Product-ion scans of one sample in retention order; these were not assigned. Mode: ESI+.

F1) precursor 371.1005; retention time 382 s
266.997 100
73.046 57
281.040 41
196.175 26
71.047 13

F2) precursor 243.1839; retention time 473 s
102.092 100
123.113 51
81.062 31
101.021 8

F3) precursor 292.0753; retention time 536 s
277.048 100
212.078 41
260.049 32
204.029 30
215.022 26
200.092 21
248.146 14
229.094 7

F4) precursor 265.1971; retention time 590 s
102.089 100
125.050 41
106.091 32
84.076 21
246.124 11

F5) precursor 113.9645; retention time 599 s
72.936 100
69.070 22

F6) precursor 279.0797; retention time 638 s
261.067 100
218.054 48
217.042 27
59.047 22
125.014 21
84.078 17
113.963 9
149.023 7
246.048 5

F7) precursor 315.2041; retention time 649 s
156.108 100
202.106 45
84.081 36
81.068 15
189.073 12
55.013 5

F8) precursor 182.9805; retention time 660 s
97.944 100
71.049 62
57.033 5

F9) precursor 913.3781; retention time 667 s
159.061 100
85.031 76
127.037 62
177.076 34
99.041 34
129.052 16

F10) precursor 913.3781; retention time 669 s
145.049 100
127.036 72
99.040 41
159.076 41
101.024 34
97.024 26
71.047 17
177.076 13
87.048 12
170.979 12
539.863 9
85.033 7
85.098 6

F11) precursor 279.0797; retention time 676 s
261.061 100
185.071 52
246.040 38
130.061 32
149.021 10
243.055 9
246.974 9
118.954 7
218.046 5
233.074 4

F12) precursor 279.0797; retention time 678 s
261.067 100
264.048 30
185.073 20
233.049 19
279.081 16
218.050 15
188.040 13
184.067 10
261.711 9
261.902 7
262.183 5
156.064 4
219.033 4
184.115 4

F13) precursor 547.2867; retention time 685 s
70.067 100
127.087 48
187.108 34
189.937 14
298.065 13

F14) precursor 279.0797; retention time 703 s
169.071 100
261.066 79
218.047 65
264.049 57
120.078 54
185.070 44
250.100 22
149.013 17
217.058 7
186.066 6
264.115 6

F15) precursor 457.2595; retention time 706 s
113.063 100
201.111 90
251.989 55
72.081 38

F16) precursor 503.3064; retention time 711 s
89.059 100
87.206 15
86.098 14
87.041 12
129.468 9
89.349 8
89.310 6
63.623 3

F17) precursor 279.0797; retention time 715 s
261.069 100
218.046 46
149.020 28
70.062 27
184.051 24
246.027 23
156.064 19
215.078 17
245.034 9
150.185 4

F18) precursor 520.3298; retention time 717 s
89.059 100
70.064 12
295.067 9
370.084 6

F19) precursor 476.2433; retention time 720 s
127.085 100
126.028 87
72.077 72
134.044 47
120.076 44
187.142 36
353.213 35
247.108 33
186.121 29
55.051 26
180.846 20
399.886 5

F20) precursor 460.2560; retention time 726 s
159.065 100
360.164 68
145.046 41
86.094 37
84.079 27
99.043 25
188.094 20
320.135 17
201.117 12
158.887 9
347.055 7
132.083 5
363.086 5

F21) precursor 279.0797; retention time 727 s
261.067 100
257.266 58
149.023 44
246.032 37
156.063 24
218.049 24
120.082 21
167.033 18
171.053 11
189.050 9
262.320 5

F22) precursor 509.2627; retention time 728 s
120.081 100
72.080 30
95.048 13
177.109 7
249.157 5
171.142 3

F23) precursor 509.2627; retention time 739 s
120.080 100
86.099 28
150.093 19
231.148 15
509.255 12
169.094 10
430.204 8
295.154 7
338.994 6
492.115 6
87.902 6
233.113 4

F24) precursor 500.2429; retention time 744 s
337.019 100
456.264 89
366.221 40
185.092 33
70.062 32
189.072 28
281.085 25
153.162 15
229.146 12
253.149 9
397.163 9
379.165 7
259.066 7
351.175 5
325.015 5

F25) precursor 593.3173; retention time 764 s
420.233 100
126.101 78
286.167 65
110.094 62
111.090 52
223.114 42
499.221 40
251.187 35
129.101 28
439.262 27
205.106 27
283.146 21
149.086 20
326.212 19
189.136 18
248.110 17
144.113 16
82.065 16
263.172 15
532.293 14
194.140 12
550.338 11
326.970 11
352.207 11
456.289 10
215.118 9
550.672 9
393.239 8

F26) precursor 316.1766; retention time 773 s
129.050 100
135.080 58
83.045 36
85.027 24
91.055 22
67.054 22
62.061 20
82.070 19
69.033 15
306.115 13
272.093 12
70.067 8
87.042 6
257.082 6
67.079 5

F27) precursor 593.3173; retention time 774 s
110.093 100
456.295 83
550.291 79
268.169 62
212.118 52
352.194 45
84.081 36
203.090 33
286.180 32
264.166 31
126.099 29
189.139 29
292.160 29
205.107 28
136.082 27
285.919 26
265.134 24
357.139 24
163.071 23
117.077 22
517.174 22
124.108 21
171.121 20
130.080 19
209.142 15
99.089 15
248.173 15
459.944 14

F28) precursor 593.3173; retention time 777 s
84.082 100
299.217 92
265.143 81
222.125 68
550.301 52
308.210 46
126.099 38
189.132 37
326.213 33
456.281 30
128.124 25
286.168 25
283.141 24
268.161 24
216.106 23
229.118 21
230.987 20
170.808 17
327.042 17
286.068 17
110.094 16
83.992 15
232.172 15
402.242 14
310.026 14
286.847 14
298.211 12
206.104 7

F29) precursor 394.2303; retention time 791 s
120.078 100
130.083 14
235.093 14
86.098 13
131.049 10
312.176 10
259.053 8
119.883 5

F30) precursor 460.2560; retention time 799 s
102.090 100
62.060 22
159.059 17
333.095 11
128.104 7
95.092 6
99.046 6
184.168 5
162.074 3

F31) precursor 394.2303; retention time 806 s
120.080 100
130.086 13
277.159 10
249.129 5
70.063 5
122.132 4
217.154 3

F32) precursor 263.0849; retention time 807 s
230.048 100
229.043 34
245.076 32
263.082 20
196.981 6
202.097 4
169.841 3

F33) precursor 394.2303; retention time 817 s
120.078 100
130.091 22
118.090 13
72.076 10
103.054 8
148.069 8
70.062 5

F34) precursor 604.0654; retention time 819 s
313.996 100
297.953 68
317.009 63
328.999 61
330.008 59
531.011 50
341.994 42
301.967 40
457.024 32
298.978 28
105.067 28
482.388 26
285.961 26
453.999 23
160.021 18
282.021 15
532.024 15
208.029 12
335.010 12
516.210 11
486.038 9
314.116 9
283.037 9
436.996 8
310.249 7
487.079 7
487.120 6
339.271 5

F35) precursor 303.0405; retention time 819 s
241.997 100
244.051 89
284.076 74
253.995 67
259.083 63
250.007 56
296.965 49
215.049 49
241.037 47
242.958 46
230.000 45
274.017 40
187.024 38
263.982 35
287.029 32
210.086 31
258.067 30
213.047 29
225.088 26
268.962 25
256.020 24
269.994 24
185.065 19
214.049 19
287.956 17
243.042 15
200.088 15
288.274 15

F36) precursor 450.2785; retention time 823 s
186.107 100
406.291 43
60.082 23
127.034 11
297.203 7
209.224 6
185.103 4
406.121 3

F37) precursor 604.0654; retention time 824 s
341.999 100
453.982 26
314.004 26
312.981 23
503.032 23
296.968 22
319.962 19
440.998 15
309.969 13
489.048 11
243.967 11
107.077 10
456.023 10
471.022 10
330.007 9
271.966 9
316.999 9
185.205 5
273.978 5

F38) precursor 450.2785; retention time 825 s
127.031 100
406.292 71
186.104 57
230.088 15
128.035 11
102.056 10
276.039 10
213.086 8
129.108 7
186.926 4
299.057 3

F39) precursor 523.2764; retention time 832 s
120.082 100
249.157 29
86.091 15
160.069 11
121.078 11
233.108 9
204.126 6
299.168 6
110.074 5
435.389 3

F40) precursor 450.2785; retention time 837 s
60.080 100
406.294 54
127.029 52
186.106 43
221.179 9
203.177 6
297.247 5
262.004 3

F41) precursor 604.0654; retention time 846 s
547.054 100
314.002 67
342.000 50
268.162 33
427.004 31
100.018 26
517.025 23
471.045 17
253.997 16
488.000 11
270.981 11
314.366 11
298.981 9
309.083 8
330.000 7
549.349 6
503.026 5
267.025 4
437.926 4
238.989 4
109.023 3
301.985 3

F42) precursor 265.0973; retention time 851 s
206.079 100
247.087 99
207.090 50
235.078 44
231.045 39
167.054 22
81.066 18
247.935 17
208.096 14
248.091 11
219.093 5
248.145 4

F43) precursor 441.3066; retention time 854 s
86.093 100
72.082 66
185.156 19
245.129 17
169.129 14
183.148 10
213.157 10
85.930 5

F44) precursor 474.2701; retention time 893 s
159.063 100
99.041 38
69.068 25
169.097 24
216.118 24
201.118 19
298.191 15
144.066 15
95.084 14
115.037 12
216.033 12
217.983 11
199.896 6
102.092 5

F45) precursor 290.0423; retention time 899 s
242.039 100
215.048 69
210.067 59
275.016 50
188.041 29
97.098 22
171.078 21
258.066 16
144.064 13
210.810 7
181.071 6
243.041 5
96.092 5
224.078 3

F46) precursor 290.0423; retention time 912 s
242.036 100
215.045 66
97.104 45
243.044 36
209.063 28
138.135 22
114.125 13
275.013 13
171.072 10
210.059 10
136.079 9
239.031 8
114.149 7
95.084 5
214.039 4
55.053 3
243.912 3

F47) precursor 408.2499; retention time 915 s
120.078 100
120.121 42
87.039 3
150.085 3

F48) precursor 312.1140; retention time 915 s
211.032 100
158.032 35
245.946 25
201.039 20
155.044 13
228.049 12
138.022 11
84.055 7
245.998 6
137.036 6
137.115 5

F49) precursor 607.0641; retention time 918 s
320.002 100
317.002 93
317.983 51
289.994 46
345.000 46
256.005 39
506.033 37
274.015 26
332.999 25
274.981 24
292.003 21
260.984 21
233.080 21
318.996 19
607.056 17
270.969 16
490.994 15
332.005 14
288.983 13
228.011 12
459.031 12
442.998 11
521.056 11
474.068 11
276.976 10
216.035 10
550.047 9
454.015 9

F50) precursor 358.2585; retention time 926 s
258.169 100
218.136 60
126.050 32
86.097 29
262.064 26
313.089 12
157.082 11
132.102 8
128.097 6
188.110 5

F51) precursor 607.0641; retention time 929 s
317.002 100
320.000 56
289.995 44
256.001 34
317.989 27
344.994 27
228.005 22
318.989 20
506.020 19
276.983 18
460.028 17
288.989 15
607.065 14
520.039 13
258.070 12
459.038 11
333.000 10
299.957 9
274.969 9
550.062 7
396.014 7
521.039 6
272.987 6
471.021 6
486.065 5
259.985 5
491.028 5
258.962 5

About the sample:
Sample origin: Nocardia sp.
Acquired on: 6530A Q-TOF LC/MS
Sample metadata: strain: CC227C; latitude and longitude as deposited: 26.59 N, 102.03 W
Project: Mexican Actinobacterial Isolates
Tags: Streptomyces, Nocardia, Natural products
MassIVE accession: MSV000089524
